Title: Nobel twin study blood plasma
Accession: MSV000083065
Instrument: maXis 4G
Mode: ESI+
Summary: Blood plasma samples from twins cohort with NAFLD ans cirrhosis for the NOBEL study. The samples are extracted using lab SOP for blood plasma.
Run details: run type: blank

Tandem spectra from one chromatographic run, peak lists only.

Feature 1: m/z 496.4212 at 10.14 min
85.099 ... 46%
89.061 ... 82%
115.078 ... 18%
121.099 ... 28%
123.122 ... 25%
131.070 ... 17%
133.086 ... 37%
137.137 ... 18%
155.073 ... 24%
177.113 ... 30%
183.081 ... 19%
204.933 ... 23%
205.190 ... 21%
263.170 ... 16%
267.150 ... 20%
272.264 ... 18%
273.016 ... 23%
283.165 ... 25%
301.181 ... 20%
335.124 ... 16%
335.168 ... 22%
361.123 ... 18%
392.284 ... 17%
407.271 ... 18%
425.814 ... 25%
435.373 ... 21%
465.082 ... 16%
477.987 ... 19%
478.348 ... 16%
478.819 ... 18%
479.388 ... 100%
480.404 ... 61%
493.314 ... 18%
493.349 ... 21%
494.561 ... 79%

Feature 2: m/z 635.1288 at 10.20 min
127.078 ... 5%
137.007 ... 5%
155.098 ... 6%
178.125 ... 7%
184.072 ... 9%
189.028 ... 7%
199.096 ... 5%
199.125 ... 5%
207.029 ... 12%
217.195 ... 5%
223.071 ... 12%
225.041 ... 11%
227.038 ... 7%
269.129 ... 5%
277.146 ... 5%
299.085 ... 5%
300.061 ... 12%
301.061 ... 7%
302.060 ... 8%
355.090 ... 7%
356.077 ... 6%
358.065 ... 5%
369.293 ... 11%
371.104 ... 15%
373.103 ... 16%
374.098 ... 5%
381.665 ... 5%
407.304 ... 6%
415.111 ... 5%
449.040 ... 5%
476.214 ... 5%
560.443 ... 5%
601.427 ... 7%
633.459 ... 12%
633.564 ... 6%
635.128 ... 100%

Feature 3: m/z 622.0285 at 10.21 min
113.136 ... 2%
125.992 ... 4%
184.072 ... 7%
210.919 ... 2%
212.915 ... 2%
227.920 ... 3%
228.910 ... 2%
232.926 ... 2%
234.830 ... 2%
243.939 ... 3%
245.938 ... 3%
246.914 ... 2%
247.935 ... 3%
248.915 ... 3%
254.927 ... 2%
256.115 ... 3%
265.949 ... 2%
267.939 ... 3%
269.935 ... 6%
274.933 ... 2%
289.941 ... 3%
290.923 ... 2%
291.943 ... 2%
331.954 ... 5%
391.963 ... 2%
393.967 ... 3%
395.966 ... 2%
413.976 ... 2%
415.976 ... 2%
440.749 ... 2%
478.971 ... 2%
540.002 ... 13%
558.010 ... 3%
620.086 ... 2%
620.396 ... 2%
622.028 ... 100%

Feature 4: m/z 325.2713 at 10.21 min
77.005 ... 5%
81.071 ... 6%
95.086 ... 6%
96.091 ... 4%
108.092 ... 8%
123.041 ... 6%
139.079 ... 6%
155.145 ... 5%
179.148 ... 6%
183.182 ... 8%
192.875 ... 7%
193.062 ... 6%
206.877 ... 7%
215.890 ... 6%
217.036 ... 7%
220.892 ... 6%
227.190 ... 5%
229.121 ... 7%
229.899 ... 4%
230.896 ... 4%
248.852 ... 3%
251.918 ... 5%
258.017 ... 4%
261.827 ... 5%
261.896 ... 8%
263.154 ... 6%
269.128 ... 5%
279.902 ... 4%
307.185 ... 6%
307.263 ... 4%
308.860 ... 7%
309.310 ... 7%
311.287 ... 5%
325.273 ... 100%

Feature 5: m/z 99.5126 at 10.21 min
79.017 ... 12%
79.996 ... 14%
88.004 ... 31%
89.003 ... 10%
96.009 ... 11%
97.010 ... 100%

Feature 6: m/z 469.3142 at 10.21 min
80.054 ... 19%
109.099 ... 5%
111.119 ... 8%
137.097 ... 5%
141.049 ... 9%
150.134 ... 6%
159.068 ... 8%
163.114 ... 8%
167.106 ... 5%
171.011 ... 5%
173.129 ... 6%
177.090 ... 6%
183.173 ... 7%
184.081 ... 7%
184.953 ... 5%
211.185 ... 5%
229.187 ... 5%
231.976 ... 5%
261.084 ... 6%
265.219 ... 5%
266.280 ... 5%
283.284 ... 6%
291.020 ... 7%
298.341 ... 6%
299.314 ... 5%
309.207 ... 6%
321.320 ... 8%
385.189 ... 5%
394.301 ... 5%
406.463 ... 7%
417.370 ... 5%
419.337 ... 7%
421.359 ... 6%
425.322 ... 5%
467.331 ... 6%
469.315 ... 100%

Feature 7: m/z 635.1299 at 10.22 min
93.035 ... 7%
95.081 ... 5%
143.011 ... 5%
155.100 ... 10%
169.163 ... 5%
184.075 ... 15%
217.042 ... 5%
217.083 ... 5%
225.062 ... 5%
227.021 ... 6%
228.076 ... 5%
236.069 ... 7%
266.019 ... 6%
268.994 ... 13%
299.057 ... 10%
305.246 ... 6%
333.243 ... 6%
337.278 ... 9%
354.323 ... 7%
355.077 ... 7%
356.066 ... 7%
357.071 ... 9%
372.109 ... 15%
373.113 ... 5%
387.103 ... 9%
398.984 ... 6%
442.217 ... 6%
455.339 ... 6%
537.396 ... 5%
537.457 ... 5%
571.708 ... 7%
595.126 ... 5%
631.485 ... 6%
632.376 ... 7%
633.359 ... 11%
635.135 ... 100%

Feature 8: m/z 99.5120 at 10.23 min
78.998 ... 11%
79.996 ... 31%
87.946 ... 12%
88.005 ... 100%
89.005 ... 23%
96.009 ... 17%
97.008 ... 93%
98.007 ... 58%

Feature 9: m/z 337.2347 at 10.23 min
97.100 ... 12%
113.096 ... 10%
124.080 ... 12%
137.052 ... 5%
139.111 ... 10%
146.953 ... 5%
147.101 ... 14%
162.905 ... 10%
169.051 ... 11%
170.973 ... 14%
190.922 ... 10%
198.193 ... 13%
221.230 ... 9%
223.130 ... 8%
230.867 ... 9%
251.909 ... 9%
261.152 ... 14%
277.134 ... 6%
303.299 ... 12%
320.133 ... 11%
321.317 ... 11%
325.973 ... 10%
326.074 ... 11%
335.107 ... 12%
335.257 ... 23%
337.237 ... 100%

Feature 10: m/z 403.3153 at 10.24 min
83.048 ... 4%
115.959 ... 5%
118.940 ... 6%
124.997 ... 11%
127.111 ... 5%
133.031 ... 7%
135.118 ... 6%
147.094 ... 5%
148.075 ... 5%
165.105 ... 10%
171.139 ... 100%
172.145 ... 12%
184.075 ... 35%
217.973 ... 5%
220.906 ... 6%
245.969 ... 5%
249.114 ... 6%
257.229 ... 6%
259.163 ... 5%
262.250 ... 5%
264.256 ... 6%
282.283 ... 6%
284.070 ... 6%
321.224 ... 8%
337.275 ... 5%
344.104 ... 6%
345.178 ... 6%
357.230 ... 4%
361.213 ... 6%
367.057 ... 5%
369.798 ... 6%
384.256 ... 5%
385.313 ... 6%
389.070 ... 9%
401.320 ... 6%
403.320 ... 52%

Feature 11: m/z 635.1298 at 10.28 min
89.059 ... 4%
112.084 ... 2%
123.118 ... 2%
133.083 ... 2%
159.006 ... 2%
184.075 ... 5%
209.028 ... 2%
223.068 ... 7%
226.043 ... 4%
234.995 ... 2%
268.074 ... 2%
268.998 ... 4%
270.982 ... 2%
285.010 ... 4%
293.139 ... 3%
299.068 ... 6%
301.064 ... 5%
331.207 ... 3%
338.278 ... 3%
355.072 ... 6%
356.060 ... 3%
357.072 ... 7%
358.086 ... 3%
371.082 ... 2%
373.100 ... 4%
407.307 ... 3%
420.993 ... 2%
431.080 ... 3%
559.404 ... 4%
627.213 ... 2%
631.465 ... 2%
632.332 ... 3%
633.142 ... 2%
633.247 ... 3%
633.438 ... 4%
635.129 ... 100%

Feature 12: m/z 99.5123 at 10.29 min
78.996 ... 9%
84.994 ... 14%
87.004 ... 14%
87.904 ... 14%
88.004 ... 40%
89.001 ... 13%
96.008 ... 9%
97.008 ... 100%
98.009 ... 22%

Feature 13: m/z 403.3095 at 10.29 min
148.076 ... 2%
156.023 ... 2%
165.100 ... 3%
171.137 ... 100%
172.141 ... 7%
184.073 ... 11%
262.252 ... 3%
264.265 ... 4%
401.303 ... 3%
401.343 ... 2%

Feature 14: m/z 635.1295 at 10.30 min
85.102 ... 1%
86.095 ... 2%
137.011 ... 2%
154.002 ... 1%
175.146 ... 2%
184.074 ... 2%
223.063 ... 2%
224.078 ... 2%
255.137 ... 1%
264.267 ... 1%
266.994 ... 2%
271.974 ... 2%
274.094 ... 3%
282.051 ... 2%
287.006 ... 3%
298.084 ... 2%
299.058 ... 3%
300.059 ... 4%
301.066 ... 3%
316.134 ... 2%
337.279 ... 2%
355.072 ... 4%
356.069 ... 7%
357.068 ... 6%
358.060 ... 3%
359.065 ... 3%
361.029 ... 2%
371.331 ... 1%
372.258 ... 2%
393.257 ... 2%
559.411 ... 3%
601.362 ... 2%
632.702 ... 2%
633.359 ... 2%
633.470 ... 4%
635.129 ... 100%

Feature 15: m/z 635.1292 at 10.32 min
133.089 ... 1%
144.076 ... 1%
169.048 ... 1%
184.075 ... 2%
205.085 ... 1%
223.062 ... 1%
225.043 ... 2%
227.038 ... 1%
235.100 ... 1%
265.001 ... 1%
285.033 ... 1%
288.008 ... 1%
298.081 ... 1%
299.063 ... 3%
299.097 ... 3%
300.081 ... 1%
301.068 ... 1%
303.057 ... 1%
334.707 ... 1%
355.070 ... 3%
356.063 ... 1%
357.071 ... 6%
373.081 ... 1%
374.100 ... 2%
375.075 ... 1%
383.220 ... 1%
387.758 ... 1%
431.096 ... 2%
432.081 ... 2%
480.280 ... 1%
480.797 ... 1%
554.249 ... 1%
622.172 ... 1%
632.550 ... 1%
633.474 ... 2%
635.128 ... 100%

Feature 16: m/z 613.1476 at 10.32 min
121.063 ... 9%
133.100 ... 8%
213.107 ... 8%
223.065 ... 52%
225.043 ... 34%
241.126 ... 8%
248.986 ... 8%
267.000 ... 22%
268.988 ... 8%
281.052 ... 21%
283.030 ... 20%
285.011 ... 33%
286.010 ... 9%
287.011 ... 8%
297.083 ... 57%
299.058 ... 72%
300.061 ... 34%
301.061 ... 10%
301.078 ... 9%
341.016 ... 8%
355.070 ... 100%
356.072 ... 61%
357.063 ... 34%
360.025 ... 8%
371.113 ... 16%
373.073 ... 11%
375.090 ... 10%
411.173 ... 8%
421.292 ... 8%
429.095 ... 8%
442.289 ... 14%
473.380 ... 8%
603.567 ... 8%
610.341 ... 12%
611.331 ... 17%
611.400 ... 18%

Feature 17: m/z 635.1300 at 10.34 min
85.065 ... 2%
89.060 ... 2%
91.056 ... 3%
119.088 ... 3%
137.012 ... 3%
165.054 ... 3%
165.120 ... 2%
179.130 ... 3%
188.150 ... 3%
200.845 ... 2%
209.030 ... 3%
210.027 ... 3%
223.066 ... 5%
228.071 ... 3%
244.030 ... 2%
263.166 ... 3%
268.997 ... 3%
271.992 ... 3%
297.081 ... 3%
299.076 ... 3%
301.067 ... 6%
308.263 ... 3%
311.111 ... 4%
356.067 ... 4%
357.064 ... 5%
388.776 ... 4%
464.341 ... 3%
464.433 ... 3%
467.093 ... 3%
538.208 ... 3%
559.411 ... 3%
620.437 ... 3%
625.385 ... 4%
632.461 ... 4%
633.455 ... 6%
635.130 ... 100%

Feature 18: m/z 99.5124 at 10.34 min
78.007 ... 8%
88.005 ... 15%
89.003 ... 22%
97.010 ... 100%
97.033 ... 3%
98.008 ... 13%

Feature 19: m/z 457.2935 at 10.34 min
86.096 ... 6%
89.060 ... 5%
97.102 ... 5%
115.078 ... 4%
133.064 ... 4%
137.057 ... 4%
141.089 ... 4%
153.129 ... 6%
165.041 ... 4%
166.999 ... 4%
168.944 ... 4%
171.010 ... 5%
175.015 ... 5%
177.114 ... 5%
189.026 ... 4%
193.070 ... 4%
207.112 ... 7%
208.080 ... 5%
236.984 ... 4%
248.095 ... 5%
251.089 ... 4%
253.930 ... 4%
255.029 ... 4%
269.007 ... 4%
274.127 ... 4%
277.140 ... 4%
299.208 ... 6%
313.291 ... 4%
315.154 ... 11%
363.179 ... 4%
390.211 ... 4%
391.216 ... 6%
419.314 ... 5%
421.377 ... 4%
455.287 ... 8%
457.295 ... 100%

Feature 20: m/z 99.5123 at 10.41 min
79.000 ... 9%
87.004 ... 11%
88.006 ... 31%
89.002 ... 25%
93.091 ... 7%
97.009 ... 100%
98.008 ... 16%

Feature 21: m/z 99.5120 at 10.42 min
78.999 ... 6%
83.968 ... 9%
87.004 ... 6%
88.005 ... 52%
89.004 ... 10%
97.010 ... 100%
97.073 ... 8%
97.955 ... 6%
98.009 ... 37%

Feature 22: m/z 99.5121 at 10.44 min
79.000 ... 9%
84.942 ... 5%
87.005 ... 10%
88.005 ... 40%
89.004 ... 12%
89.064 ... 3%
96.009 ... 5%
97.009 ... 100%
98.007 ... 27%

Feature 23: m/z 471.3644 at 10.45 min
97.066 ... 5%
109.066 ... 5%
121.099 ... 5%
123.039 ... 5%
153.069 ... 3%
154.941 ... 4%
168.077 ... 4%
169.048 ... 4%
181.086 ... 5%
182.035 ... 3%
182.093 ... 4%
189.140 ... 5%
193.087 ... 5%
209.062 ... 6%
252.121 ... 5%
255.119 ... 3%
265.017 ... 4%
268.979 ... 4%
268.998 ... 4%
270.926 ... 3%
272.029 ... 4%
297.129 ... 4%
345.977 ... 3%
363.175 ... 6%
365.158 ... 4%
367.907 ... 4%
370.735 ... 3%
376.390 ... 3%
407.063 ... 4%
407.137 ... 3%
411.202 ... 4%
449.116 ... 5%
456.329 ... 6%
469.248 ... 4%
469.306 ... 6%
471.367 ... 100%

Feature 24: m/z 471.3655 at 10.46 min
90.976 ... 2%
113.066 ... 3%
125.131 ... 3%
143.005 ... 2%
155.088 ... 2%
159.114 ... 2%
173.069 ... 3%
174.020 ... 3%
179.179 ... 3%
191.068 ... 2%
207.995 ... 2%
215.120 ... 5%
218.008 ... 3%
220.976 ... 3%
237.105 ... 3%
251.202 ... 2%
267.266 ... 2%
281.129 ... 3%
299.058 ... 2%
304.962 ... 2%
309.183 ... 3%
322.252 ... 3%
327.292 ... 3%
329.177 ... 2%
363.177 ... 3%
392.208 ... 2%
415.359 ... 3%
422.295 ... 3%
433.374 ... 2%
453.348 ... 2%
455.341 ... 7%
466.335 ... 2%
469.206 ... 3%
469.286 ... 4%
469.327 ... 2%
471.365 ... 100%

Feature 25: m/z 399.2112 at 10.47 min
75.028 ... 6%
79.019 ... 11%
81.068 ... 5%
100.076 ... 11%
109.078 ... 5%
111.111 ... 6%
122.094 ... 5%
123.077 ... 6%
123.119 ... 11%
126.028 ... 5%
168.994 ... 5%
172.988 ... 8%
173.034 ... 6%
175.993 ... 7%
176.995 ... 5%
184.073 ... 15%
185.080 ... 5%
192.983 ... 5%
193.034 ... 5%
223.086 ... 5%
239.092 ... 7%
246.075 ... 5%
251.120 ... 5%
263.254 ... 13%
278.143 ... 5%
282.284 ... 17%
313.299 ... 5%
353.411 ... 7%
354.311 ... 5%
367.997 ... 5%
369.199 ... 14%
370.204 ... 8%
380.396 ... 5%
397.283 ... 5%
397.335 ... 6%
399.213 ... 100%

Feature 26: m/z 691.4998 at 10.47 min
89.056 ... 6%
121.062 ... 7%
123.079 ... 5%
133.067 ... 8%
133.087 ... 5%
135.116 ... 5%
137.095 ... 6%
138.063 ... 4%
149.058 ... 5%
153.076 ... 4%
161.095 ... 4%
183.132 ... 5%
184.074 ... 54%
185.073 ... 4%
217.121 ... 9%
225.095 ... 6%
237.182 ... 5%
249.033 ... 4%
259.157 ... 4%
283.121 ... 5%
304.122 ... 5%
344.162 ... 4%
350.226 ... 5%
384.322 ... 5%
388.296 ... 5%
399.163 ... 5%
425.832 ... 4%
505.387 ... 5%
515.259 ... 5%
602.228 ... 4%
603.021 ... 5%
660.233 ... 4%
687.499 ... 4%
689.371 ... 4%
689.512 ... 8%
691.499 ... 100%

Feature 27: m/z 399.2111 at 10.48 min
77.004 ... 2%
86.098 ... 6%
93.066 ... 2%
104.107 ... 3%
114.093 ... 3%
116.975 ... 3%
117.960 ... 4%
123.042 ... 3%
137.059 ... 3%
171.037 ... 3%
179.003 ... 3%
179.186 ... 2%
184.069 ... 12%
185.080 ... 3%
193.118 ... 3%
205.010 ... 3%
207.105 ... 3%
225.076 ... 3%
262.259 ... 3%
265.272 ... 2%
299.307 ... 2%
307.243 ... 2%
333.172 ... 3%
335.268 ... 3%
351.204 ... 4%
351.827 ... 8%
368.000 ... 3%
369.193 ... 4%
370.196 ... 5%
375.205 ... 3%
380.317 ... 4%
385.277 ... 2%
397.185 ... 3%
397.252 ... 4%
397.315 ... 3%
399.212 ... 100%

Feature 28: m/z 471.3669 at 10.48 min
117.092 ... 3%
138.042 ... 3%
141.092 ... 2%
147.002 ... 3%
149.105 ... 2%
155.149 ... 5%
156.994 ... 3%
159.074 ... 3%
169.050 ... 3%
170.081 ... 3%
171.118 ... 4%
181.081 ... 3%
185.087 ... 3%
192.067 ... 3%
201.042 ... 2%
203.054 ... 2%
210.026 ... 3%
211.132 ... 3%
241.097 ... 3%
251.045 ... 4%
270.123 ... 4%
299.061 ... 5%
301.013 ... 4%
312.690 ... 4%
337.202 ... 4%
380.328 ... 3%
395.165 ... 3%
421.796 ... 3%
428.014 ... 2%
430.801 ... 3%
431.310 ... 3%
459.662 ... 3%
468.260 ... 3%
469.287 ... 3%
469.316 ... 4%
471.367 ... 100%

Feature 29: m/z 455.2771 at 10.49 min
133.088 ... 8%
151.124 ... 7%
179.012 ... 6%
184.077 ... 7%
187.003 ... 7%
191.020 ... 6%
191.075 ... 9%
195.068 ... 8%
195.096 ... 9%
195.139 ... 7%
198.156 ... 7%
201.014 ... 7%
211.094 ... 12%
226.039 ... 6%
236.899 ... 6%
243.090 ... 7%
247.213 ... 6%
265.143 ... 6%
273.025 ... 12%
281.129 ... 8%
282.139 ... 6%
285.013 ... 6%
294.184 ... 8%
305.152 ... 9%
308.240 ... 7%
315.147 ... 15%
339.234 ... 14%
344.836 ... 9%
365.210 ... 7%
411.297 ... 9%
413.302 ... 6%
434.795 ... 7%
439.327 ... 12%
443.017 ... 8%
453.255 ... 10%
455.277 ... 100%

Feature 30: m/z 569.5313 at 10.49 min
113.080 ... 14%
115.034 ... 11%
117.038 ... 13%
123.039 ... 9%
127.145 ... 12%
132.991 ... 9%
135.122 ... 11%
137.058 ... 10%
149.072 ... 8%
165.091 ... 9%
169.143 ... 9%
173.116 ... 10%
175.135 ... 9%
192.976 ... 9%
193.087 ... 9%
197.864 ... 11%
235.115 ... 9%
303.148 ... 10%
328.156 ... 12%
355.027 ... 9%
384.948 ... 11%
411.195 ... 9%
420.367 ... 8%
445.223 ... 10%
450.967 ... 15%
465.453 ... 8%
474.945 ... 10%
478.209 ... 15%
489.373 ... 9%
495.982 ... 8%
532.257 ... 9%
539.071 ... 8%
553.391 ... 9%
566.339 ... 20%
567.311 ... 13%
569.534 ... 100%

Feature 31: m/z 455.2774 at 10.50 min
85.103 ... 7%
86.096 ... 7%
98.973 ... 7%
114.095 ... 7%
114.968 ... 7%
127.154 ... 6%
129.073 ... 5%
138.062 ... 8%
141.089 ... 7%
155.178 ... 7%
184.075 ... 11%
187.102 ... 6%
187.129 ... 7%
197.154 ... 7%
197.193 ... 6%
222.968 ... 6%
225.914 ... 6%
243.214 ... 8%
253.146 ... 6%
264.177 ... 8%
276.021 ... 6%
290.293 ... 7%
293.181 ... 6%
299.065 ... 9%
315.161 ... 9%
329.135 ... 6%
354.332 ... 7%
371.336 ... 6%
374.241 ... 6%
398.154 ... 7%
407.324 ... 6%
419.389 ... 6%
421.352 ... 6%
445.316 ... 10%
453.303 ... 6%
455.279 ... 100%

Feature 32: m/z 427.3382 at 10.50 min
95.087 ... 4%
99.042 ... 2%
101.062 ... 4%
121.027 ... 4%
125.002 ... 4%
143.098 ... 4%
147.122 ... 5%
149.045 ... 4%
157.013 ... 3%
167.102 ... 3%
179.183 ... 5%
186.079 ... 3%
193.086 ... 3%
207.213 ... 3%
209.121 ... 3%
210.090 ... 3%
210.996 ... 5%
217.126 ... 2%
234.160 ... 3%
239.055 ... 3%
250.251 ... 3%
253.136 ... 3%
259.084 ... 3%
267.115 ... 2%
285.092 ... 2%
313.164 ... 3%
323.154 ... 3%
336.320 ... 3%
353.356 ... 2%
365.156 ... 3%
405.213 ... 3%
409.374 ... 3%
411.250 ... 4%
425.235 ... 4%
425.305 ... 10%
427.336 ... 100%

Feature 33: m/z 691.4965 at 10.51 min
86.097 ... 6%
111.082 ... 6%
123.041 ... 13%
124.078 ... 8%
132.994 ... 6%
136.089 ... 9%
176.133 ... 5%
179.078 ... 6%
184.073 ... 48%
184.142 ... 6%
185.069 ... 6%
195.070 ... 6%
200.979 ... 6%
268.974 ... 7%
285.012 ... 12%
292.169 ... 6%
305.917 ... 8%
315.236 ... 6%
333.076 ... 6%
337.071 ... 6%
352.998 ... 6%
378.314 ... 8%
379.228 ... 6%
398.060 ... 6%
399.210 ... 13%
413.809 ... 7%
414.773 ... 7%
430.889 ... 6%
453.316 ... 7%
457.292 ... 6%
461.331 ... 7%
588.281 ... 13%
647.957 ... 6%
685.908 ... 6%
689.357 ... 11%
691.498 ... 100%

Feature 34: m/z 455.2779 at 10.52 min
83.084 ... 6%
109.105 ... 6%
110.104 ... 8%
113.097 ... 7%
118.129 ... 6%
121.063 ... 7%
123.040 ... 10%
123.081 ... 7%
135.079 ... 7%
151.098 ... 7%
170.122 ... 6%
185.043 ... 7%
209.075 ... 6%
211.084 ... 7%
223.019 ... 8%
227.206 ... 10%
231.175 ... 8%
256.258 ... 11%
263.886 ... 8%
269.100 ... 6%
293.145 ... 19%
293.192 ... 8%
296.202 ... 7%
297.153 ... 12%
309.161 ... 9%
312.693 ... 7%
313.201 ... 11%
329.123 ... 9%
332.219 ... 7%
354.218 ... 7%
365.339 ... 9%
367.230 ... 9%
415.314 ... 6%
436.359 ... 7%
453.241 ... 9%
455.275 ... 100%

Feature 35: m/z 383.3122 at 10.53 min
97.103 ... 4%
101.070 ... 4%
110.105 ... 6%
113.064 ... 4%
123.040 ... 5%
123.113 ... 4%
137.067 ... 6%
146.045 ... 4%
156.058 ... 5%
169.120 ... 5%
177.113 ... 4%
179.107 ... 4%
182.091 ... 4%
183.069 ... 7%
185.969 ... 4%
189.159 ... 5%
199.006 ... 4%
213.186 ... 4%
215.892 ... 5%
218.212 ... 5%
223.094 ... 5%
223.143 ... 5%
223.210 ... 5%
238.215 ... 4%
241.081 ... 5%
262.252 ... 4%
263.798 ... 5%
286.068 ... 4%
294.277 ... 5%
301.178 ... 4%
365.322 ... 4%
366.335 ... 5%
381.186 ... 5%
381.297 ... 6%
381.339 ... 7%
383.312 ... 100%

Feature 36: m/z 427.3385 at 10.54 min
85.065 ... 3%
109.095 ... 3%
113.099 ... 3%
117.057 ... 3%
143.011 ... 5%
149.021 ... 7%
151.146 ... 3%
154.997 ... 3%
184.073 ... 4%
219.020 ... 5%
223.094 ... 4%
237.109 ... 5%
237.217 ... 3%
295.075 ... 3%
301.137 ... 4%
307.300 ... 3%
315.166 ... 3%
328.179 ... 5%
355.118 ... 3%
356.009 ... 3%
356.231 ... 3%
359.030 ... 8%
360.747 ... 5%
373.242 ... 3%
383.314 ... 3%
385.205 ... 4%
391.178 ... 3%
391.367 ... 3%
406.329 ... 3%
408.382 ... 3%
411.264 ... 3%
425.118 ... 3%
425.207 ... 5%
425.290 ... 9%
425.326 ... 6%
427.340 ... 100%

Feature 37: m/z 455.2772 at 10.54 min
109.104 ... 9%
135.083 ... 7%
137.061 ... 10%
139.014 ... 7%
149.025 ... 6%
159.045 ... 6%
168.038 ... 9%
173.014 ... 11%
187.028 ... 6%
198.158 ... 5%
201.051 ... 6%
205.049 ... 7%
205.081 ... 6%
237.040 ... 6%
252.153 ... 6%
266.785 ... 6%
283.258 ... 6%
301.159 ... 5%
301.211 ... 6%
315.042 ... 6%
315.155 ... 19%
327.119 ... 6%
333.167 ... 6%
353.136 ... 8%
383.013 ... 6%
384.176 ... 6%
385.126 ... 6%
396.296 ... 6%
399.288 ... 5%
405.348 ... 6%
414.202 ... 5%
414.305 ... 5%
426.118 ... 7%
433.315 ... 10%
453.245 ... 5%
455.279 ... 100%

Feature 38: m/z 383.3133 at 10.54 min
95.014 ... 4%
95.085 ... 4%
113.052 ... 5%
115.074 ... 7%
123.041 ... 9%
123.081 ... 6%
137.057 ... 6%
137.100 ... 5%
139.073 ... 5%
151.148 ... 5%
165.045 ... 6%
165.133 ... 4%
175.080 ... 4%
179.064 ... 4%
179.106 ... 13%
184.070 ... 9%
185.076 ... 4%
189.008 ... 4%
213.049 ... 5%
229.901 ... 6%
253.102 ... 4%
255.116 ... 6%
262.250 ... 6%
262.914 ... 5%
272.701 ... 7%
273.182 ... 4%
309.331 ... 5%
318.078 ... 5%
323.271 ... 4%
336.293 ... 5%
349.228 ... 7%
349.373 ... 5%
363.334 ... 4%
381.198 ... 6%
381.331 ... 7%
383.312 ... 100%

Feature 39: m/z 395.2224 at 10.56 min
109.104 ... 9%
126.966 ... 10%
131.004 ... 14%
142.990 ... 10%
146.994 ... 15%
151.113 ... 10%
161.009 ... 10%
167.037 ... 9%
172.958 ... 10%
172.991 ... 9%
173.013 ... 38%
174.989 ... 12%
175.986 ... 9%
179.001 ... 10%
184.071 ... 20%
185.011 ... 15%
189.007 ... 27%
191.020 ... 14%
199.027 ... 15%
203.023 ... 18%
218.033 ... 9%
218.119 ... 9%
305.149 ... 10%
313.179 ... 10%
349.190 ... 47%
350.193 ... 20%
351.191 ... 13%
352.161 ... 9%
367.200 ... 100%
368.205 ... 15%
369.194 ... 29%
373.209 ... 16%
385.204 ... 14%
390.982 ... 10%
393.178 ... 10%
393.206 ... 17%

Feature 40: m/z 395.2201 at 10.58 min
84.092 ... 6%
140.986 ... 8%
142.123 ... 10%
155.002 ... 7%
160.987 ... 6%
170.994 ... 14%
171.033 ... 10%
173.009 ... 10%
174.989 ... 26%
175.994 ... 7%
181.053 ... 9%
184.074 ... 25%
184.985 ... 6%
189.006 ... 18%
190.012 ... 6%
193.015 ... 10%
209.080 ... 10%
241.074 ... 7%
262.255 ... 21%
264.267 ... 7%
282.277 ... 13%
315.167 ... 6%
329.149 ... 6%
331.184 ... 16%
349.189 ... 24%
351.188 ... 18%
354.299 ... 6%
367.200 ... 100%
368.203 ... 22%
369.198 ... 29%
372.210 ... 17%
374.200 ... 8%
384.816 ... 6%
393.175 ... 6%
393.215 ... 12%
393.348 ... 6%
